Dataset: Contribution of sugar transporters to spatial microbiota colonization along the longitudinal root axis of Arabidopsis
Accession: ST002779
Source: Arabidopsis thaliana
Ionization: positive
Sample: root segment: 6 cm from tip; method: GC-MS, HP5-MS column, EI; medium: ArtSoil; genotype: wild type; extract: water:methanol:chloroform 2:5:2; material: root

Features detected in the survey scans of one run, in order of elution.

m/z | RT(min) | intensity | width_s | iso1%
93.067 | 23.16 | 9.3e3 | 2 | -
163.142 | 23.16 | 7.5e3 | 2 | 17
160.119 | 23.16 | 7.0e3 | 2 | -
117.064 | 23.16 | 5.8e3 | 3 | -
71.083 | 23.16 | 5.4e3 | 2 | -
217.186 | 23.16 | 5.1e3 | 3 | -
148.115 | 23.16 | 4.0e3 | 2 | -
146.101 | 23.16 | 3.8e3 | 2 | -
199.141 | 23.16 | 3.5e3 | 2 | -
134.103 | 23.16 | 2.9e3 | 2 | -
118.995 | 23.17 | 3.2e3 | 5 | -
269.033 | 23.18 | 2.9e3 | 9 | -
343.023 | 23.18 | 3.5e3 | 4 | -
258.109 | 23.19 | 1.5e4 | 2 | 26
217.090 | 23.19 | 1.3e4 | 1 | -
257.100 | 23.19 | 9.3e3 | 2 | -
133.013 | 23.19 | 7.5e3 | 27 | -
232.106 | 23.19 | 7.0e3 | 2 | 24
361.155 | 23.19 | 6.0e3 | 2 | -
159.062 | 23.19 | 5.7e3 | 2 | 19
218.095 | 23.19 | 3.6e3 | 4 | -
169.064 | 23.19 | 3.1e3 | 2 | -
243.094 | 23.19 | 5.1e3 | 2 | -
133.039 | 23.19 | 3.6e3 | 1 | -
191.083 | 23.20 | 3.7e3 | 7 | -
328.017 | 23.20 | 3.2e3 | 3 | -
328.021 | 23.21 | 3.3e3 | 8 | -
255.010 | 23.23 | 3.5e3 | 25 | -
192.989 | 23.24 | 4.3e3 | 10 | -
343.020 | 23.25 | 3.9e3 | 8 | -
207.152 | 23.29 | 2.9e3 | 8 | -
192.987 | 23.30 | 4.4e3 | 4 | -
118.994 | 23.30 | 3.1e3 | 2 | -
192.992 | 23.31 | 3.8e3 | 2 | -
218.104 | 23.32 | 4.0e3 | 2 | -
221.079 | 23.32 | 2.9e3 | 2 | -
191.083 | 23.33 | 3.2e3 | 9 | -
240.179 | 23.35 | 7.2e3 | 2 | -
101.038 | 23.35 | 3.0e3 | 3 | -
372.272 | 23.35 | 1.9e4 | 2 | 31
155.082 | 23.35 | 1.4e4 | 2 | -
352.298 | 23.35 | 1.3e4 | 2 | -
160.117 | 23.35 | 1.3e4 | 2 | -
239.172 | 23.35 | 1.2e4 | 2 | -
149.127 | 23.35 | 1.2e4 | 2 | 13
71.083 | 23.35 | 1.2e4 | 2 | 8
267.202 | 23.35 | 1.1e4 | 2 | 31
344.238 | 23.35 | 1.1e4 | 2 | -
283.230 | 23.35 | 1.0e4 | 2 | 23
132.087 | 23.35 | 9.0e3 | 2 | -
214.162 | 23.35 | 8.9e3 | 2 | -
229.186 | 23.35 | 8.9e3 | 2 | 24
212.148 | 23.35 | 7.9e3 | 2 | -
345.246 | 23.35 | 6.9e3 | 2 | 28
296.238 | 23.35 | 6.6e3 | 2 | -
115.052 | 23.35 | 6.2e3 | 2 | -
183.111 | 23.35 | 5.9e3 | 2 | -
122.103 | 23.35 | 5.3e3 | 2 | -
200.147 | 23.35 | 4.9e3 | 2 | -
80.056 | 23.35 | 4.7e3 | 2 | -
177.158 | 23.35 | 4.2e3 | 2 | -
203.172 | 23.35 | 4.2e3 | 2 | 25
331.230 | 23.35 | 3.8e3 | 2 | -
242.191 | 23.35 | 3.4e3 | 2 | -
141.066 | 23.35 | 3.3e3 | 2 | -
65.037 | 23.35 | 3.2e3 | 2 | -
85.098 | 23.35 | 3.1e3 | 2 | -
329.219 | 23.35 | 3.0e3 | 2 | -
143.082 | 23.35 | 2.7e4 | 2 | -
173.127 | 23.35 | 2.6e4 | 2 | 20
121.097 | 23.35 | 2.5e4 | 2 | -
161.127 | 23.35 | 2.4e4 | 2 | 16
109.098 | 23.35 | 2.4e4 | 2 | -
215.172 | 23.35 | 2.3e4 | 2 | 22
97.098 | 23.35 | 2.3e4 | 2 | 10
282.224 | 23.35 | 2.2e4 | 2 | -
354.316 | 23.35 | 2.2e4 | 2 | -
157.096 | 23.35 | 2.1e4 | 2 | -
77.034 | 23.35 | 1.9e4 | 3 | -
135.112 | 23.35 | 1.9e4 | 2 | 15
199.142 | 23.35 | 1.8e4 | 2 | -
343.233 | 23.35 | 1.8e4 | 2 | -
117.066 | 23.35 | 1.7e4 | 2 | -
254.193 | 23.35 | 1.7e4 | 2 | -
120.088 | 23.35 | 1.5e4 | 2 | -
271.233 | 23.35 | 1.5e4 | 2 | 25
257.217 | 23.35 | 1.5e4 | 2 | 19
185.126 | 23.35 | 1.5e4 | 2 | -
211.141 | 23.35 | 1.5e4 | 2 | -
123.113 | 23.35 | 1.4e4 | 2 | 17
158.103 | 23.35 | 1.4e4 | 2 | -
171.111 | 23.35 | 1.3e4 | 2 | -
281.216 | 23.35 | 1.3e4 | 2 | -
227.172 | 23.35 | 1.2e4 | 2 | -
187.142 | 23.35 | 1.2e4 | 2 | -
146.102 | 23.35 | 1.1e4 | 2 | -
228.179 | 23.35 | 1.1e4 | 2 | -
201.157 | 23.35 | 1.1e4 | 2 | 25
241.187 | 23.35 | 1.0e4 | 2 | -
189.157 | 23.35 | 1.0e4 | 2 | 18
169.097 | 23.35 | 1.0e4 | 2 | -
197.125 | 23.35 | 9.3e3 | 2 | -
353.307 | 23.35 | 8.5e3 | 2 | -
175.142 | 23.35 | 8.2e3 | 2 | -
144.088 | 23.35 | 8.1e3 | 2 | -
137.128 | 23.35 | 8.1e3 | 2 | -
243.202 | 23.35 | 8.0e3 | 2 | 25
240.177 | 23.35 | 7.9e3 | 2 | -
295.232 | 23.35 | 7.7e3 | 2 | -
163.142 | 23.35 | 7.0e3 | 2 | 21
94.073 | 23.35 | 6.8e3 | 2 | -
309.247 | 23.35 | 6.7e3 | 2 | -
96.089 | 23.35 | 6.4e3 | 2 | -
108.088 | 23.35 | 6.3e3 | 2 | -
342.226 | 23.35 | 6.2e3 | 2 | -
139.143 | 23.35 | 6.1e3 | 2 | -
172.118 | 23.35 | 6.0e3 | 2 | -
61.009 | 23.35 | 5.5e3 | 2 | -
273.248 | 23.35 | 5.4e3 | 2 | 27
366.316 | 23.35 | 5.1e3 | 2 | 30
186.132 | 23.35 | 5.0e3 | 2 | -
118.072 | 23.35 | 4.9e3 | 2 | -
386.286 | 23.35 | 4.5e3 | 2 | 38
156.086 | 23.35 | 4.4e3 | 2 | -
365.307 | 23.35 | 4.4e3 | 2 | -
128.057 | 23.35 | 4.2e3 | 2 | -
330.225 | 23.35 | 4.2e3 | 2 | -
142.073 | 23.35 | 4.2e3 | 2 | -
110.104 | 23.35 | 4.1e3 | 2 | -
196.121 | 23.35 | 4.0e3 | 2 | -
111.113 | 23.35 | 4.0e3 | 2 | -
371.263 | 23.35 | 3.9e3 | 2 | -
188.148 | 23.35 | 3.8e3 | 2 | -
291.203 | 23.35 | 3.6e3 | 2 | 32
198.132 | 23.35 | 3.5e3 | 2 | -
357.248 | 23.35 | 3.4e3 | 2 | -
182.105 | 23.35 | 3.3e3 | 2 | -
151.142 | 23.35 | 3.2e3 | 2 | -
195.110 | 23.35 | 3.2e3 | 2 | -
346.075 | 23.35 | 3.2e3 | 24 | -
483.384 | 23.35 | 3.1e3 | 2 | -
327.292 | 23.35 | 3.0e3 | 2 | -
191.172 | 23.35 | 3.0e3 | 2 | -
170.102 | 23.35 | 2.9e3 | 2 | -
285.247 | 23.35 | 2.9e3 | 2 | -
469.370 | 23.36 | 1.7e4 | 2 | 41
217.186 | 23.36 | 6.9e3 | 2 | 21
225.156 | 23.36 | 6.8e3 | 2 | -
226.163 | 23.36 | 5.1e3 | 2 | -
103.052 | 23.36 | 4.4e3 | 3 | -
181.097 | 23.36 | 3.0e3 | 2 | -
197.071 | 23.36 | 3.3e3 | 72 | -
192.989 | 23.36 | 4.2e3 | 3 | -
328.020 | 23.37 | 3.2e3 | 3 | -
329.025 | 23.37 | 2.9e3 | 2 | -
343.023 | 23.38 | 3.9e3 | 11 | -
192.989 | 23.41 | 4.1e3 | 2 | -
329.024 | 23.45 | 2.9e3 | 4 | -
266.999 | 23.46 | 5.3e3 | 5 | -
328.022 | 23.50 | 3.3e3 | 4 | -
133.013 | 23.52 | 7.7e3 | 20 | -
129.032 | 23.52 | 4.3e3 | 2 | -
450.196 | 23.53 | 2.7e4 | 2 | 38
217.082 | 23.53 | 2.1e4 | 2 | -
361.156 | 23.53 | 1.7e4 | 2 | 34
321.111 | 23.53 | 1.6e4 | 2 | 27
169.063 | 23.53 | 7.5e3 | 2 | 18
232.084 | 23.53 | 7.5e3 | 2 | 26
218.093 | 23.53 | 5.7e3 | 3 | -
129.033 | 23.53 | 4.6e3 | 3 | -
103.053 | 23.53 | 3.5e3 | 4 | -
117.034 | 23.53 | 3.3e3 | 2 | -
243.114 | 23.53 | 6.4e3 | 2 | -
271.108 | 23.53 | 5.0e3 | 2 | 29
191.084 | 23.53 | 4.6e3 | 4 | -
117.032 | 23.53 | 3.5e3 | 3 | -
118.995 | 23.53 | 3.3e3 | 87 | -
305.129 | 23.53 | 3.1e3 | 3 | -
129.066 | 23.53 | 4.8e3 | 3 | -
225.036 | 23.54 | 3.2e3 | 28 | -
403.028 | 23.54 | 2.9e3 | 25 | -
400.977 | 23.55 | 3.9e3 | 5 | -
147.169 | 23.55 | 3.4e3 | 21 | -
207.154 | 23.55 | 3.1e3 | 8 | -
429.075 | 23.55 | 2.6e4 | 3 | 42
295.093 | 23.55 | 6.1e3 | 3 | -
326.958 | 23.55 | 6.0e3 | 1 | -
415.024 | 23.55 | 5.1e3 | 12 | -
221.077 | 23.55 | 2.2e4 | 3 | 24
503.091 | 23.55 | 1.1e4 | 3 | 44
266.998 | 23.55 | 8.1e3 | 37 | -
324.978 | 23.55 | 5.3e3 | 53 | 33
369.110 | 23.55 | 3.9e3 | 2 | -
329.019 | 23.55 | 3.0e3 | 5 | -
416.025 | 23.55 | 2.8e3 | 5 | -
343.018 | 23.56 | 4.9e3 | 5 | -
255.009 | 23.56 | 3.3e3 | 53 | -
248.979 | 23.57 | 4.4e3 | 2 | -
192.991 | 23.59 | 4.7e3 | 5 | -
328.014 | 23.59 | 3.2e3 | 3 | -
